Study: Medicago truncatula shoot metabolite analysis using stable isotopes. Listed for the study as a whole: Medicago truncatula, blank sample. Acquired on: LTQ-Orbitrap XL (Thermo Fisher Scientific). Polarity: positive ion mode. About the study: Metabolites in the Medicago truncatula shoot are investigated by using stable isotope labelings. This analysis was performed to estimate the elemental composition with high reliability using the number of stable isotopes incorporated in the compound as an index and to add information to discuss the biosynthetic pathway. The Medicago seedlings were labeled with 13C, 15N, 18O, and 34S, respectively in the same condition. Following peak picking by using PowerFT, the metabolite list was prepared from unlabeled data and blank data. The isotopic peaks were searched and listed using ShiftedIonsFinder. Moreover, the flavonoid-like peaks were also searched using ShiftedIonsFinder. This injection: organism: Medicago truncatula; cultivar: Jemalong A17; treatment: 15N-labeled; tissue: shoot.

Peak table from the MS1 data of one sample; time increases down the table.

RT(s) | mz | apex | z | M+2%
1691 | 485.327 | 3.5e5 | 1 | -
1691 | 635.380 | 2.9e5 | 1 | -
1691 | 108.278 | 2.7e5 | - | -
1691 | 106.386 | 2.6e5 | - | -
1691 | 696.396 | 2.2e5 | 1 | -
1691 | 1357.733 | 2.2e5 | 1 | 35
1691 | 439.321 | 2.0e5 | 1 | -
1691 | 421.311 | 1.8e5 | 1 | -
1691 | 1435.702 | 1.6e5 | 2 | -
1691 | 1444.718 | 1.5e5 | - | -
1691 | 108.389 | 1.3e5 | - | -
1691 | 106.497 | 1.3e5 | - | -
1691 | 279.108 | 1.3e5 | - | -
1691 | 939.460 | 1.3e5 | 1 | -
1691 | 1016.508 | 1.2e5 | 1 | -
1691 | 643.349 | 1.2e5 | 1 | -
1691 | 793.402 | 1.1e5 | 1 | -
1694 | 665.390 | 4.3e5 | 1 | 7
1694 | 666.240 | 2.9e5 | 1 | -
1694 | 500.271 | 2.6e5 | - | -
1694 | 1041.423 | 2.4e5 | 1 | 18
1694 | 483.244 | 1.3e5 | 1 | -
1694 | 505.226 | 1.2e5 | - | -
1696 | 509.369 | 2.2e5 | 1 | -
1696 | 681.270 | 1.2e5 | 1 | -
1696 | 749.375 | 1.1e5 | - | -
1698 | 811.448 | 3.1e5 | 1 | -
1698 | 961.521 | 2.9e5 | 1 | -
1698 | 797.433 | 2.3e5 | 1 | -
1698 | 965.473 | 2.2e5 | 1 | -
1698 | 565.192 | 2.1e5 | - | -
1698 | 491.222 | 2.1e5 | 2 | -
1698 | 582.219 | 1.5e5 | - | -
1698 | 525.255 | 1.2e5 | - | -
1700 | 542.281 | 4.7e5 | 1 | -
1700 | 1106.539 | 2.3e5 | 1 | -
1700 | 1089.512 | 1.8e5 | - | -
1700 | 526.741 | 1.7e5 | 2 | -
1700 | 995.483 | 1.6e5 | 1 | -
1700 | 108.167 | 1.4e5 | - | -
1700 | 547.237 | 1.4e5 | - | -
1700 | 1221.591 | 1.4e5 | 1 | 22
1700 | 282.104 | 1.2e5 | - | -
1702 | 515.195 | 1.9e5 | 1 | -
1707 | 512.210 | 5.8e5 | 2 | -
1707 | 1007.447 | 4.2e5 | 1 | -
1707 | 528.266 | 2.3e5 | 1 | -
1707 | 109.496 | 1.8e5 | - | -
1707 | 1263.602 | 1.5e5 | 1 | -
1709 | 957.506 | 5.4e5 | 1 | -
1709 | 974.533 | 1.3e5 | 1 | -
1712 | 530.318 | 1.9e5 | - | -
1714 | 708.344 | 4.3e5 | 1 | -
1714 | 988.512 | 4.1e5 | 1 | -
1714 | 809.433 | 2.1e5 | 1 | -
1714 | 673.307 | 1.6e5 | 1 | -
1714 | 993.468 | 1.4e5 | 1 | -
1714 | 713.300 | 1.3e5 | - | -
1714 | 505.722 | 1.1e5 | - | -
1717 | 841.332 | 3.9e5 | 1 | -
1717 | 429.152 | 3.3e5 | 2 | -
1717 | 566.281 | 1.3e5 | 1 | -
1719 | 255.065 | 7.0e5 | 1 | -
1721 | 747.359 | 4.6e5 | 1 | -
1721 | 505.224 | 3.4e5 | 1 | -
1721 | 372.166 | 2.2e5 | - | -
1721 | 465.234 | 2.1e5 | 1 | -
1721 | 483.244 | 2.1e5 | 1 | -
1721 | 355.139 | 1.7e5 | - | -
1723 | 944.450 | 6.0e5 | 1 | 17
1723 | 337.129 | 3.3e5 | 1 | -
1723 | 927.423 | 3.2e5 | 1 | -
1723 | 765.370 | 2.8e5 | 1 | -
1723 | 949.405 | 1.7e5 | 1 | -
1723 | 1090.545 | 1.2e5 | 1 | -
1725 | 552.209 | 6.1e5 | 1 | -
1725 | 557.164 | 1.9e5 | 1 | -
1725 | 315.136 | 1.2e5 | - | -
1727 | 327.160 | 3.0e5 | - | -
1727 | 456.208 | 1.9e5 | - | -
1727 | 175.026 | 1.6e5 | - | -
1728 | 661.288 | 6.1e5 | 1 | 65
1728 | 195.546 | 5.7e5 | 2 | -
1728 | 973.503 | 5.3e5 | 1 | 16
1728 | 662.284 | 4.0e5 | - | -
1728 | 1089.473 | 3.9e5 | 1 | 19
1728 | 203.057 | 3.6e5 | 2 | -
1728 | 442.244 | 3.4e5 | 1 | -
1728 | 442.209 | 2.0e5 | 1 | -
1728 | 976.404 | 2.0e5 | 1 | -
1728 | 442.203 | 1.4e5 | 1 | -
1728 | 1085.484 | 1.1e5 | - | -
1728 | 406.057 | 1.1e5 | - | -
1728 | 633.249 | 1.1e5 | 1 | -
1730 | 305.124 | 7.1e5 | 1 | -
1730 | 442.240 | 6.1e5 | 1 | -
1730 | 442.219 | 5.8e5 | - | -
1730 | 497.115 | 5.3e5 | 1 | -
1730 | 442.215 | 4.7e5 | 1 | -
1730 | 219.050 | 2.5e5 | - | -
1730 | 281.102 | 2.3e5 | 1 | -
1730 | 1088.475 | 2.2e5 | - | -
1730 | 793.335 | 2.2e5 | 1 | -
1730 | 416.145 | 2.1e5 | 2 | -
1730 | 145.050 | 2.0e5 | - | -
1730 | 1292.568 | 1.9e5 | 2 | -
1730 | 876.358 | 1.8e5 | 2 | -
1730 | 447.197 | 1.8e5 | - | -
1730 | 1290.620 | 1.8e5 | 1 | -
1730 | 103.076 | 1.6e5 | - | -
1730 | 447.172 | 1.6e5 | - | -
1730 | 515.126 | 1.5e5 | - | -
1730 | 691.267 | 1.5e5 | - | -
1730 | 501.232 | 1.5e5 | - | -
1730 | 759.330 | 1.5e5 | 1 | -
1730 | 1086.483 | 1.3e5 | 1 | -
1730 | 1295.576 | 1.2e5 | 1 | -
1732 | 871.380 | 7.2e5 | 1 | 8
1732 | 1080.470 | 6.6e5 | 2 | -
1732 | 353.145 | 6.5e5 | 1 | -
1732 | 299.113 | 6.4e5 | 1 | -
1732 | 293.087 | 4.8e5 | 1 | -
1732 | 143.034 | 4.6e5 | - | -
1732 | 463.158 | 4.5e5 | 1 | 9
1732 | 275.077 | 4.4e5 | 1 | -
1732 | 479.104 | 4.3e5 | 1 | -
1732 | 1273.594 | 4.2e5 | 1 | -
1732 | 617.194 | 4.1e5 | 1 | -
1732 | 655.246 | 4.0e5 | 1 | -
1732 | 195.102 | 3.6e5 | 1 | -
1732 | 407.192 | 3.4e5 | 1 | -
1732 | 105.018 | 3.1e5 | - | -
1732 | 290.088 | 2.7e5 | - | -
1732 | 229.035 | 2.3e5 | - | -
1732 | 484.240 | 2.3e5 | - | -
1732 | 893.362 | 2.1e5 | 1 | -
1732 | 664.260 | 2.0e5 | 2 | -
1732 | 836.378 | 2.0e5 | 1 | -
1732 | 213.040 | 2.0e5 | - | -
1732 | 311.098 | 2.0e5 | - | -
1732 | 110.557 | 1.7e5 | - | -
1732 | 461.093 | 1.6e5 | - | -
1732 | 319.103 | 1.6e5 | - | -
1732 | 583.188 | 1.5e5 | - | -
1732 | 153.091 | 1.4e5 | - | -
1732 | 115.039 | 1.4e5 | - | -
1732 | 359.095 | 1.3e5 | - | -
1732 | 599.183 | 1.3e5 | - | -
1732 | 894.456 | 1.3e5 | 1 | -
1732 | 161.045 | 1.2e5 | - | -
1734 | 697.266 | 2.7e5 | 1 | 10
1734 | 696.269 | 1.8e5 | - | -
1734 | 533.130 | 1.6e5 | 1 | -
1734 | 442.259 | 1.3e5 | - | -
1734 | 215.561 | 1.2e5 | - | -
1734 | 442.274 | 1.1e5 | - | -
1734 | 693.278 | 1.1e5 | - | -
1735 | 463.150 | 4.8e5 | 1 | -
1735 | 887.345 | 3.5e5 | 1 | -
1735 | 1089.586 | 2.2e5 | 1 | 16
1735 | 957.508 | 1.7e5 | 1 | -
1735 | 232.580 | 1.4e5 | - | -
1737 | 827.444 | 7.1e5 | 1 | 13
1737 | 765.371 | 2.7e5 | 1 | -
1737 | 503.338 | 1.5e5 | 1 | -
1739 | 541.174 | 1.2e5 | - | -
1739 | 394.208 | 1.2e5 | - | -
1745 | 1059.502 | 1.8e5 | 1 | -
1747 | 491.211 | 6.6e5 | 1 | -
1747 | 451.218 | 1.8e5 | 1 | -
1747 | 379.160 | 1.2e5 | - | -
1747 | 221.175 | 1.2e5 | - | -
1747 | 254.091 | 1.1e5 | - | -
1747 | 395.155 | 1.1e5 | - | -
1747 | 318.228 | 1.1e5 | 1 | -
1749 | 177.149 | 6.9e5 | - | -
1749 | 514.286 | 3.3e5 | 1 | -
1751 | 470.260 | 5.1e5 | 1 | -
1751 | 425.202 | 4.6e5 | 1 | -
1751 | 871.380 | 3.4e5 | 1 | -
1751 | 215.561 | 3.2e5 | 2 | -
1751 | 444.176 | 3.0e5 | 2 | -
1751 | 509.155 | 1.6e5 | 1 | -
1751 | 484.240 | 1.6e5 | - | -
1751 | 212.063 | 1.4e5 | 2 | -
1751 | 849.398 | 1.2e5 | - | -
1753 | 1089.549 | 2.5e5 | 1 | 22
1755 | 595.370 | 4.8e5 | 1 | 7
1755 | 616.318 | 1.3e5 | 1 | -
1758 | 1117.544 | 6.7e5 | 1 | 23
1758 | 958.502 | 2.4e5 | - | -
1758 | 487.343 | 1.8e5 | - | -
1758 | 663.375 | 1.5e5 | 1 | -
1758 | 838.408 | 1.3e5 | 1 | -
1758 | 1089.586 | 1.2e5 | 1 | -
1758 | 469.332 | 1.2e5 | 1 | -
1758 | 963.457 | 1.1e5 | - | -
1760 | 929.475 | 4.6e5 | 1 | 15
1760 | 946.502 | 3.2e5 | 1 | -
1760 | 484.215 | 1.3e5 | 2 | -
